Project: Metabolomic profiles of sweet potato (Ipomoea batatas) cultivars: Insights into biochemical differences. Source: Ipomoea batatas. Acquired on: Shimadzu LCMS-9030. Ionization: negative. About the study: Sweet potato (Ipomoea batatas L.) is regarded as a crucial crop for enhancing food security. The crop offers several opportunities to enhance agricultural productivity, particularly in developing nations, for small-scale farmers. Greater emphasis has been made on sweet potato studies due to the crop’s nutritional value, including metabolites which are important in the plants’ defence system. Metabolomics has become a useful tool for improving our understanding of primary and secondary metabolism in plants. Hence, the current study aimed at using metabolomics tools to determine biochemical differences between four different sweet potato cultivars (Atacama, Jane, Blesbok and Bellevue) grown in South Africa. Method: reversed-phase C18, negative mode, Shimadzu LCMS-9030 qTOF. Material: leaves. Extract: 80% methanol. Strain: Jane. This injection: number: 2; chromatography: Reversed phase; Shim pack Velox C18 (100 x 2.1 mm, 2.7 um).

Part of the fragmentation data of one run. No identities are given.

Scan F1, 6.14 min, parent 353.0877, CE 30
m/z,norm. int.
191.056,100

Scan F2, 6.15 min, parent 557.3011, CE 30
m/z,norm. int.
275.203,100
368.936,22

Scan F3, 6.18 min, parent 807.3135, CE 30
m/z,norm. int.
100.933,50
130.944,100

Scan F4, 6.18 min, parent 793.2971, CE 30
m/z,norm. int.
116.928,100

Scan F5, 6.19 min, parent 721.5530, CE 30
m/z,norm. int.
101.024,3
113.024,5
119.034,4
125.024,5
143.034,4
161.045,4
179.056,5
235.082,11
253.094,3
277.217,57
277.324,2
287.077,4
305.087,4
397.136,100
397.246,2
397.267,3
415.146,43

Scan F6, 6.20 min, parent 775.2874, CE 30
m/z,norm. int.
226.965,49
387.161,63
451.056,86
688.399,22
729.283,62
739.266,83
775.281,100

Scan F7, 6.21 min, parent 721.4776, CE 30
m/z,norm. int.
101.024,5
113.024,3
119.035,4
125.024,4
143.034,4
161.045,5
179.056,5
235.082,12
253.093,3
277.217,57
287.077,4
305.088,4
323.098,2
397.136,100
397.275,2
415.146,41

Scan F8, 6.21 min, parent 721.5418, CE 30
m/z,norm. int.
101.024,4
113.024,4
119.035,5
125.024,4
143.034,4
161.045,5
179.056,6
235.082,12
253.093,3
277.217,51
277.322,2
287.077,4
305.088,4
323.098,2
397.136,100
397.275,2
415.146,41
675.363,2

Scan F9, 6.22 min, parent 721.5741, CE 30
m/z,norm. int.
101.024,5
113.024,4
119.035,4
125.024,5
143.035,4
161.045,5
179.056,5
235.082,13
253.093,3
277.217,56
287.077,4
305.088,4
323.099,2
397.136,100
415.146,41
675.361,2

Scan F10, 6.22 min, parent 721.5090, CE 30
m/z,norm. int.
101.024,5
113.024,3
119.035,4
125.024,4
143.035,4
161.045,4
179.056,5
235.082,11
253.093,3
277.217,54
287.078,4
305.087,3
397.136,100
415.146,40

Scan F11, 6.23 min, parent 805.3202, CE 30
m/z,norm. int.
100.932,12
128.949,100
130.944,14
397.135,14

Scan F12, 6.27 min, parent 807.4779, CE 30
m/z,norm. int.
100.933,55
130.944,100
131.004,3

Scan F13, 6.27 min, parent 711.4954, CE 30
m/z,norm. int.
130.944,4
179.056,8
235.081,6
277.218,41
397.136,100
415.145,37

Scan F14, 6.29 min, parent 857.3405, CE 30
m/z,norm. int.
112.985,100
180.973,68

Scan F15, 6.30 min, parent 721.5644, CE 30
m/z,norm. int.
101.024,4
113.024,4
119.034,4
125.024,4
143.035,3
161.045,5
179.056,5
235.082,12
253.092,2
277.217,55
277.315,2
287.078,4
305.088,5
397.135,100
397.272,3
415.146,39

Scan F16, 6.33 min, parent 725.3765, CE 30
m/z,norm. int.
277.216,48
278.221,65
399.144,100
400.142,81
417.152,67
419.157,47

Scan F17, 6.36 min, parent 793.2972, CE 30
m/z,norm. int.
116.928,100
116.991,3
117.003,2

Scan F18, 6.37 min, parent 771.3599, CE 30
m/z,norm. int.
397.136,72
771.357,100

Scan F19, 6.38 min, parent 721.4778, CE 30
m/z,norm. int.
101.024,4
113.024,4
119.035,4
125.024,5
143.034,3
161.045,4
179.056,6
235.082,12
253.093,3
277.217,54
277.323,3
287.077,4
305.088,4
323.098,2
397.135,100
415.146,39
675.360,2

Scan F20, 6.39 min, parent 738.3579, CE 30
m/z,norm. int.
124.613,84
142.184,100

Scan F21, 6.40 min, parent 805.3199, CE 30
m/z,norm. int.
128.949,100
397.136,9

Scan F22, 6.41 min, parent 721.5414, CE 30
m/z,norm. int.
101.024,3
113.024,3
119.035,4
125.024,4
143.035,4
161.045,5
179.056,5
235.082,11
253.093,2
277.217,51
287.078,4
305.088,5
397.136,100
397.275,2
415.146,41

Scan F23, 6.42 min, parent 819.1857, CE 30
m/z,norm. int.
100.933,36
130.943,100
505.826,3

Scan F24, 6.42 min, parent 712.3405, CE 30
m/z,norm. int.
277.218,44
278.219,56
397.136,93
397.697,12
398.139,96
415.144,61
429.661,25
712.341,100

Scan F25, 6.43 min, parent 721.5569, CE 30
m/z,norm. int.
101.024,4
113.024,3
119.035,3
125.024,4
143.034,3
161.045,4
179.056,6
235.082,12
253.093,3
277.217,55
277.319,3
287.078,3
305.088,3
397.136,100
397.257,3
397.271,2
415.146,42

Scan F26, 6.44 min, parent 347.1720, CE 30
m/z,norm. int.
217.072,53
285.136,85
301.166,100

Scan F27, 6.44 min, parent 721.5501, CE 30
m/z,norm. int.
101.024,5
113.024,3
119.034,4
125.023,5
143.034,3
161.045,5
179.056,5
235.082,12
253.093,2
277.218,56
287.077,4
305.088,5
397.136,100
397.244,2
397.263,3
415.147,40
675.361,3

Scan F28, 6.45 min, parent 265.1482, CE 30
m/z,norm. int.
105.312,27
265.149,100

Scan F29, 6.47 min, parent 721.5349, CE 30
m/z,norm. int.
101.024,4
113.024,3
119.034,3
125.024,4
143.035,4
161.045,5
179.056,5
235.082,13
253.093,2
277.217,50
287.077,4
305.088,4
397.136,100
397.252,4
397.271,2
415.146,38
675.364,2

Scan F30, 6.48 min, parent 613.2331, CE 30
m/z,norm. int.
100.934,72
116.928,100
156.960,15
167.951,12
226.966,20
298.984,19
387.163,11
435.183,52
451.152,8
